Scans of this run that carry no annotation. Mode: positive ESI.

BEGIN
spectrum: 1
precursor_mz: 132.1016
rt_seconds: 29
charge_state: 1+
m/z              intensidade (%)
53.010           5
53.034           5
57.984           11
58.062           100
59.070           50
60.077           28
60.982           19
62.925           8
67.023           9
71.002           10
73.026           28
77.034           18
79.049           6
81.007           6
86.997           5
87.916           8
90.898           9
107.047          18
115.029          11
118.048          4
119.029          12
132.098          99
END

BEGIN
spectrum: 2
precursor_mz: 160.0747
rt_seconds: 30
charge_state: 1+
m/z              intensidade (%)
54.028           14
59.066           11
60.076           6
77.035           5
85.022           7
88.068           12
89.030           8
92.058           6
101.057          6
102.085          12
103.033          14
103.047          10
105.064          5
108.049          7
115.046          28
116.041          9
117.053          8
118.059          10
119.049          19
120.038          6
130.058          75
131.060          22
132.074          100
133.077          16
134.016          6
136.067          16
143.064          21
145.075          8
END

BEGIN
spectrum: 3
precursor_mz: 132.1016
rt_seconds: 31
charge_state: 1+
m/z              intensidade (%)
53.009           19
53.031           20
59.069           40
60.074           53
70.062           14
73.077           16
79.935           9
80.043           15
90.977           20
91.049           27
93.958           13
105.067          7
105.988          11
106.045          26
107.052          100
114.923          9
117.000          4
119.026          6
END

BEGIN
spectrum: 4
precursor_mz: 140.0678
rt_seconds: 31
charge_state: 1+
m/z              intensidade (%)
52.994           9
56.935           10
57.062           5
67.047           7
72.935           5
74.092           7
80.987           16
83.027           5
83.924           5
96.073           100
97.000           7
101.015          6
113.024          7
113.062          9
END

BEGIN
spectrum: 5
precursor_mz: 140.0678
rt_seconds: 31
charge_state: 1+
m/z              intensidade (%)
52.996           36
53.034           17
55.050           35
55.927           62
57.927           15
58.057           20
67.038           25
71.063           27
72.931           19
73.003           30
81.051           22
82.060           32
83.004           27
83.065           17
84.058           18
84.077           23
84.954           32
85.920           14
86.015           27
86.948           22
96.072           100
98.996           29
99.060           47
100.068          35
113.023          77
115.049          47
116.042          54
117.036          24
END

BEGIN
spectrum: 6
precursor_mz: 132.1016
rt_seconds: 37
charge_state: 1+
m/z              intensidade (%)
55.010           9
58.057           92
59.065           100
60.073           66
67.044           7
70.055           5
73.019           76
77.028           11
80.039           8
89.029           9
97.982           6
105.023          11
105.050          5
106.058          5
107.037          9
107.076          7
107.941          6
116.059          9
119.022          4
END

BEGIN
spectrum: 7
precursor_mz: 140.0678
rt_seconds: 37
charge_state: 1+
m/z              intensidade (%)
55.928           10
69.036           5
81.046           5
96.070           100
97.071           6
97.959           11
98.002           8
115.955          6
122.931          5
END

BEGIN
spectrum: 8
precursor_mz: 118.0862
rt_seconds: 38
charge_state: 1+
m/z              intensidade (%)
58.059           26
59.067           100
62.975           14
65.007           8
66.027           8
77.031           26
90.894           19
91.048           20
92.026           5
92.050           5
92.897           18
93.062           52
94.034           11
103.044          23
104.960          4
END

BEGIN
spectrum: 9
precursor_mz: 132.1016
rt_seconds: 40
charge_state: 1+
m/z              intensidade (%)
58.060           7
59.070           3
60.078           12
73.025           16
77.032           1
80.049           2
89.054           2
91.050           2
92.901           3
103.942          1
106.061          1
107.043          2
109.044          3
115.027          3
117.056          2
119.049          2
120.036          1
132.098          100
END

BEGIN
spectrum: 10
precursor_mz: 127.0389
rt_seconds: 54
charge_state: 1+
m/z              intensidade (%)
52.018           4
53.035           100
55.015           62
55.929           5
55.942           4
56.016           14
59.928           15
65.036           19
67.013           15
68.996           21
71.009           21
71.060           15
77.036           10
82.068           15
102.035          14
102.936          30
103.048          12
105.026          5
108.955          12
109.024          78
END

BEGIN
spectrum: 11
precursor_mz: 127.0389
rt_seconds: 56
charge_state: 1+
m/z              intensidade (%)
55.927           86
56.012           100
71.039           46
102.011          43
109.035          42
114.089          20
125.019          94
END

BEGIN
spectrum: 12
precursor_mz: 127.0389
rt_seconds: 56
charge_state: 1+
m/z              intensidade (%)
53.031           100
54.032           5
55.007           21
57.925           14
59.921           12
67.010           6
68.989           10
71.001           10
77.029           6
81.022           11
84.035           5
84.070           8
84.949           16
97.003           9
101.025          9
102.035          14
109.019          22
110.018          12
END

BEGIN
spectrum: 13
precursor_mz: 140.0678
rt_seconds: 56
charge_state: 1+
m/z              intensidade (%)
55.010           8
58.056           5
67.010           6
71.052           6
81.023           4
81.988           9
84.998           4
96.069           100
101.856          4
113.016          5
114.918          5
114.960          4
115.016          5
137.987          5
END

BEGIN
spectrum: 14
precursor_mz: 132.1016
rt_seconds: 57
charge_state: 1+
m/z              intensidade (%)
51.015           38
53.029           8
58.057           100
59.066           49
60.072           33
61.075           7
65.029           20
73.020           56
74.022           5
74.057           6
77.030           13
78.001           7
78.024           22
79.031           9
91.045           31
105.063          9
106.020          12
106.057          24
107.050          6
109.053          5
115.042          5
116.060          7
118.054          11
119.039          4
END

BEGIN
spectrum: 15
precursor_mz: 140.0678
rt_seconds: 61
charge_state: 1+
m/z              intensidade (%)
52.992           22
56.933           6
79.046           6
80.985           16
83.062           4
85.056           5
96.068           100
99.035           5
123.069          7
END

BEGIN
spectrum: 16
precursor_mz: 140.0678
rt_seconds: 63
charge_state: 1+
m/z              intensidade (%)
52.996           4
57.071           6
58.991           4
59.070           4
74.091           5
80.045           4
80.989           5
96.074           52
96.921           7
97.078           4
98.080           2
99.076           3
111.953          2
140.064          100
END

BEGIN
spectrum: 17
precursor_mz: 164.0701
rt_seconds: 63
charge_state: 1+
m/z              intensidade (%)
58.061           9
77.033           8
78.045           6
81.029           19
92.050           7
94.028           6
94.058           10
98.053           17
108.040          11
108.074          15
114.034          4
119.044          27
120.045          20
120.074          5
122.057          5
136.069          28
137.072          6
137.096          8
139.035          4
140.043          100
146.062          6
147.095          9
148.075          13
149.042          29
149.073          5
149.099          7
END

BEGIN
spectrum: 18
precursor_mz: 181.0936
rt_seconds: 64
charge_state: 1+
m/z              intensidade (%)
70.032           100
84.064           18
86.050           52
95.073           27
107.047          39
110.975          32
122.054          25
123.099          19
124.880          6
125.053          77
135.055          77
135.076          78
136.075          53
137.950          57
138.124          40
138.894          15
138.955          29
139.951          54
142.066          50
153.044          36
163.073          88
163.116          35
164.031          18
165.074          34
END

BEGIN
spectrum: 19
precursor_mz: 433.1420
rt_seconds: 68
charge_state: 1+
m/z              intensidade (%)
122.047          100
136.050          31
139.077          60
140.071          63
161.025          49
178.019          94
196.084          40
197.088          52
225.951          23
267.113          39
286.034          42
288.114          53
313.049          36
333.077          99
345.070          37
385.989          47
391.084          78
395.040          49
399.111          59
405.095          47
415.126          38
416.149          28
END

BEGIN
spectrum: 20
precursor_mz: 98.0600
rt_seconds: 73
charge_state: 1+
m/z              intensidade (%)
53.033           9
55.048           11
56.045           13
57.065           4
57.937           5
59.067           8
68.044           10
69.053           17
70.061           100
70.936           5
71.064           7
72.059           5
72.936           11
74.057           5
82.062           7
83.042           18
END

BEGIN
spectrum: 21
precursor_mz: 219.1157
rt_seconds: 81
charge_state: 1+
m/z              intensidade (%)
69.029           7
71.047           15
72.045           7
72.078           5
78.033           8
100.071          7
124.090          9
130.062          13
131.065          8
134.047          5
142.083          100
143.084          44
144.085          11
149.067          9
161.093          12
163.049          4
164.048          5
164.097          5
165.049          5
174.124          23
175.129          15
181.011          4
201.102          6
203.092          4
204.098          16
205.122          7
END

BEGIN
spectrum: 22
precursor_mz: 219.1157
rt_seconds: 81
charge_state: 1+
m/z              intensidade (%)
57.067           40
58.070           20
69.067           39
70.061           17
71.069           35
93.064           26
95.066           54
95.078           36
101.079          32
108.084          36
111.040          21
112.062          18
115.033          17
119.014          19
119.083          33
120.079          14
131.049          32
133.101          16
137.055          28
142.083          100
146.092          22
160.114          23
163.048          20
163.116          24
164.030          39
164.063          24
174.119          29
176.097          25
END

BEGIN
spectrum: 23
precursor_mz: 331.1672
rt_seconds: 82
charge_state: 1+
m/z              intensidade (%)
90.976           7
154.076          6
161.046          12
184.089          6
199.091          3
202.139          5
231.088          2
243.116          7
257.044          5
261.126          7
272.113          2
278.060          3
283.099          1
296.217          13
305.040          7
314.264          8
316.216          3
331.163          100
END

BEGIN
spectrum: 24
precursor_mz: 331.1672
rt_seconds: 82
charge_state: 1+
m/z              intensidade (%)
71.043           9
71.075           12
85.063           17
93.063           17
101.039          8
114.034          8
139.974          16
140.060          9
159.055          33
184.091          19
190.077          15
200.063          10
202.083          11
216.051          9
229.088          16
242.049          10
243.124          13
261.115          9
262.133          12
265.139          9
267.128          10
272.120          13
296.090          17
313.152          7
315.184          9
316.274          16
317.060          22
331.164          100
END

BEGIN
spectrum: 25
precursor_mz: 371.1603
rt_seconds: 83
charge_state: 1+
m/z              intensidade (%)
118.089          2
154.080          3
205.092          1
237.024          1
241.087          1
242.064          1
253.152          2
254.162          4
289.131          1
302.205          1
353.145          1
353.911          1
371.155          100
END

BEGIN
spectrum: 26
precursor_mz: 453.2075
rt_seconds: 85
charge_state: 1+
m/z              intensidade (%)
242.915          1
268.130          1
291.149          11
293.126          1
293.143          1
295.175          1
399.132          1
453.202          100
END

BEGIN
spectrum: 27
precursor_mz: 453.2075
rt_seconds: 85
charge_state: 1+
m/z              intensidade (%)
291.148          100
292.152          14
453.202          54
END

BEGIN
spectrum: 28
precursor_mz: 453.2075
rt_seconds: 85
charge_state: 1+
m/z              intensidade (%)
59.035           13
81.014           8
97.024           23
140.059          10
161.008          7
179.018          8
179.083          10
201.069          10
223.004          6
261.069          5
269.049          6
271.995          7
291.150          100
291.181          7
292.146          28
295.052          5
363.981          6
END

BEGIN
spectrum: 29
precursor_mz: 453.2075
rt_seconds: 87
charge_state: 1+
m/z              intensidade (%)
179.033          1
250.077          4
261.051          11
291.153          16
305.165          12
391.138          11
398.216          7
409.974          7
435.184          7
437.170          5
437.264          4
453.202          100
END

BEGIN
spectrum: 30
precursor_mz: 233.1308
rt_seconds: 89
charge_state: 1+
m/z              intensidade (%)
57.060           47
70.053           10
72.032           11
78.022           8
85.052           26
86.085           7
114.022          13
120.035          14
120.066          4
132.035          10
136.065          13
149.061          84
156.089          100
157.090          29
165.107          5
179.090          5
188.129          19
190.106          7
216.071          7
END

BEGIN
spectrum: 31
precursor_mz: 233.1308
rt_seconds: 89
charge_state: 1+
m/z              intensidade (%)
57.060           100
58.061           10
59.040           13
61.001           5
69.024           8
72.032           43
78.027           39
85.053           34
86.059           15
86.086           38
99.055           16
102.025          13
102.080          9
114.080          9
120.039          9
120.066          7
121.072          9
123.026          4
131.048          15
132.038          6
149.062          43
152.101          10
156.088          23
160.107          5
164.099          5
175.944          6
176.058          5
188.011          5
END

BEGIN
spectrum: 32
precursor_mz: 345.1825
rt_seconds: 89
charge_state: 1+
m/z              intensidade (%)
57.061           31
58.053           13
72.032           35
85.053           39
88.007           10
99.042           43
114.029          35
131.071          12
142.069          25
152.056          11
152.099          16
159.046          100
159.103          13
160.052          27
172.060          17
183.101          8
184.082          76
185.087          31
210.031          31
216.087          30
243.109          14
245.093          12
250.082          9
261.113          79
267.158          17
271.221          18
301.141          13
333.096          12
END

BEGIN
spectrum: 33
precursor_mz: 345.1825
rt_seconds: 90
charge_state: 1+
m/z              intensidade (%)
55.008           6
56.042           13
57.061           100
69.057           9
71.970           9
72.035           17
73.016           16
81.056           9
83.038           17
85.051           13
86.081           9
88.992           5
99.042           16
102.023          6
110.011          10
115.039          15
132.039          19
140.058          10
142.076          14
145.085          7
223.021          10
231.142          8
241.153          5
246.102          8
272.024          9
END

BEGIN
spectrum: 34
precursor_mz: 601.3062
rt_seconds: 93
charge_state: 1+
m/z              intensidade (%)
139.038          25
140.067          44
145.063          21
147.040          27
149.053          50
165.074          30
181.097          26
202.115          20
213.126          28
223.139          23
258.139          36
261.114          22
267.130          25
294.121          21
305.168          25
333.082          30
366.152          33
380.182          23
380.204          24
421.264          26
433.186          26
439.258          20
450.213          52
509.248          49
542.271          100
543.267          70
544.273          24
601.305          42
END

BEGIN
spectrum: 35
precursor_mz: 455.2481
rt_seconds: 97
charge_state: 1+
m/z              intensidade (%)
99.045           2
133.101          1
150.999          1
154.082          1
171.018          1
225.147          1
249.127          1
303.161          1
306.154          1
312.999          1
314.168          3
314.193          2
315.163          1
324.206          1
328.124          1
331.059          1
343.211          1
366.214          1
367.217          2
396.240          1
400.237          1
411.120          1
411.309          1
412.236          1
412.278          1
433.228          1
437.354          1
455.251          100
END

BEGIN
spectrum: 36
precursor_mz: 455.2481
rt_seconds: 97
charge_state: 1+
m/z              intensidade (%)
93.068           2
140.068          2
164.068          2
197.084          2
222.104          2
225.900          2
238.063          2
251.041          2
314.174          40
315.176          9
398.222          5
421.319          3
437.302          2
438.280          3
439.223          3
440.185          2
442.249          2
455.249          100
END

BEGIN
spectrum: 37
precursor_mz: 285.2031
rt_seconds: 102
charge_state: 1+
m/z              intensidade (%)
95.049           4
118.067          8
124.078          8
133.067          9
137.130          3
141.118          7
145.100          4
151.093          5
151.119          4
155.083          14
229.197          3
230.078          13
252.968          4
285.203          100
END

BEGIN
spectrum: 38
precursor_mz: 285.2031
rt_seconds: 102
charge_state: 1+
m/z              intensidade (%)
62.928           21
134.065          15
162.211          17
165.066          20
167.076          39
175.122          52
181.034          59
185.070          23
197.054          31
198.072          100
200.049          32
END

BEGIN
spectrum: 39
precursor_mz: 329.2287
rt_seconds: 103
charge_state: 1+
m/z              intensidade (%)
58.071           4
83.085           1
181.156          5
195.115          8
195.128          5
201.118          1
205.155          3
229.186          2
265.129          2
271.098          2
329.228          100
END

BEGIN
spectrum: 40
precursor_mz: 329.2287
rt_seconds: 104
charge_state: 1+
m/z              intensidade (%)
70.066           32
71.046           72
81.067           57
86.058           32
103.050          84
120.043          28
121.025          54
126.087          22
127.051          58
128.044          13
131.055          100
131.078          5
134.093          17
155.908          47
158.095          28
161.070          17
167.084          29
170.097          40
184.079          10
192.998          13
204.139          13
206.077          27
216.093          26
225.109          38
301.076          13
302.166          61
315.173          15
END

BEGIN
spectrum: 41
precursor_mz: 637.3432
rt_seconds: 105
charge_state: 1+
m/z              intensidade (%)
196.091          1
286.146          2
307.149          2
347.156          1
353.148          1
394.225          1
413.247          1
414.226          1
436.198          2
436.226          3
438.186          1
521.283          1
545.298          1
575.333          1
619.317          2
637.343          100
END

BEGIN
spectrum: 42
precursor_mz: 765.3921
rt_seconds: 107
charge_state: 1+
m/z              intensidade (%)
154.086          1
186.072          1
316.145          1
380.215          1
381.216          1
427.263          2
446.201          1
511.282          2
542.269          1
542.307          1
543.275          1
544.275          1
585.323          1
603.343          3
604.331          2
605.352          1
673.325          2
675.325          1
743.396          1
748.355          1
765.397          100
END

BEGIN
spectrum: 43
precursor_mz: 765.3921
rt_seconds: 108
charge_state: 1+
m/z              intensidade (%)
366.144          1
603.354          1
605.342          2
651.630          1
673.310          1
674.317          1
760.948          1
761.683          1
765.391          100
END

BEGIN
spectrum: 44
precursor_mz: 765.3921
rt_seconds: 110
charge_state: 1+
m/z              intensidade (%)
96.074           2
160.036          3
200.981          2
282.171          1
542.282          1
548.197          2
603.351          2
676.355          1
698.338          2
722.978          2
758.957          1
761.206          2
765.392          100
END

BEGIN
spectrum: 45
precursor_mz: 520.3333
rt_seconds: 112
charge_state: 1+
m/z              intensidade (%)
83.084           2
115.092          1
147.078          2
221.084          1
229.156          1
231.171          1
258.148          1
277.216          1
285.242          1
337.986          1
345.151          1
406.251          1
422.200          1
464.217          1
474.231          1
484.198          1
502.191          1
503.280          1
503.311          2
505.105          1
505.285          1
520.335          100
END

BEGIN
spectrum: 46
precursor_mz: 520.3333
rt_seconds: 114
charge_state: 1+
m/z              intensidade (%)
64.975           4
70.063           8
109.102          4
140.066          8
142.086          6
194.117          3
207.215          6
220.097          3
232.100          6
245.111          5
280.147          5
335.130          6
342.206          9
356.162          6
362.263          11
363.178          4
375.190          12
378.163          6
392.223          2
405.138          3
418.204          2
424.178          4
464.201          9
467.196          2
484.265          6
502.265          3
505.060          9
520.330          100
END

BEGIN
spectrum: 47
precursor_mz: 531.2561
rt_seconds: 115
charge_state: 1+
m/z              intensidade (%)
86.095           2
156.075          2
176.139          1
190.053          1
235.118          1
258.829          1
364.170          1
367.195          1
370.265          1
430.125          1
503.259          1
514.349          1
515.251          1
516.344          2
528.903          1
531.258          100
END

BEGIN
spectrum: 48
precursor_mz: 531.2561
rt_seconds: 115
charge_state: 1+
m/z              intensidade (%)
70.064           8
135.113          18
137.070          100
152.031          7
169.102          6
221.073          6
248.096          13
266.116          12
290.247          26
313.116          6
330.259          8
331.105          4
340.202          8
392.273          8
420.271          9
461.180          7
462.317          6
490.426          12
498.321          4
516.341          31
528.617          5
531.257          94
END

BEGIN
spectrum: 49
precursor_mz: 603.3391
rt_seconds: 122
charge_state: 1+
m/z              intensidade (%)
111.030          12
119.083          9
129.068          6
133.058          8
136.111          6
162.090          6
173.090          12
204.102          11
216.100          6
234.115          7
273.162          13
284.156          7
288.156          51
330.165          26
331.161          11
378.238          6
379.244          6
380.219          100
381.223          27
383.218          7
422.235          7
424.225          9
440.248          5
511.267          17
512.277          9
525.307          7
585.338          6
603.334          17
END

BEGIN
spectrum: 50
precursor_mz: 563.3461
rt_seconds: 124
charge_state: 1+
m/z              intensidade (%)
67.051           3
70.063           8
120.930          6
137.055          5
182.118          10
184.126          7
196.109          3
223.152          4
235.080          3
251.145          9
254.152          5
260.129          4
268.172          4
276.160          5
288.157          5
323.195          5
340.252          3
354.246          3
359.813          4
382.235          18
384.240          6
387.235          3
432.247          13
433.254          13
434.259          6
442.243          4
449.271          21
563.349          100
END

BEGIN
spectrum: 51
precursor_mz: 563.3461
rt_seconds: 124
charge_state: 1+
m/z              intensidade (%)
70.066           100
82.062           42
105.067          18
114.094          16
122.056          28
143.082          40
144.099          17
157.098          32
182.114          63
190.119          27
199.145          17
216.132          22
220.119          16
233.129          19
251.141          82
254.152          21
260.128          26
262.186          29
267.152          24
269.174          16
270.095          22
270.150          27
274.224          24
432.252          86
433.256          41
449.285          19
530.266          16
563.347          55
END

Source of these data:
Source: Antarctic bacteria
Mass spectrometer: Agilent QTOF
Sample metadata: medium: IMA; treatment: sodium nitroprusside (SNP)
Project: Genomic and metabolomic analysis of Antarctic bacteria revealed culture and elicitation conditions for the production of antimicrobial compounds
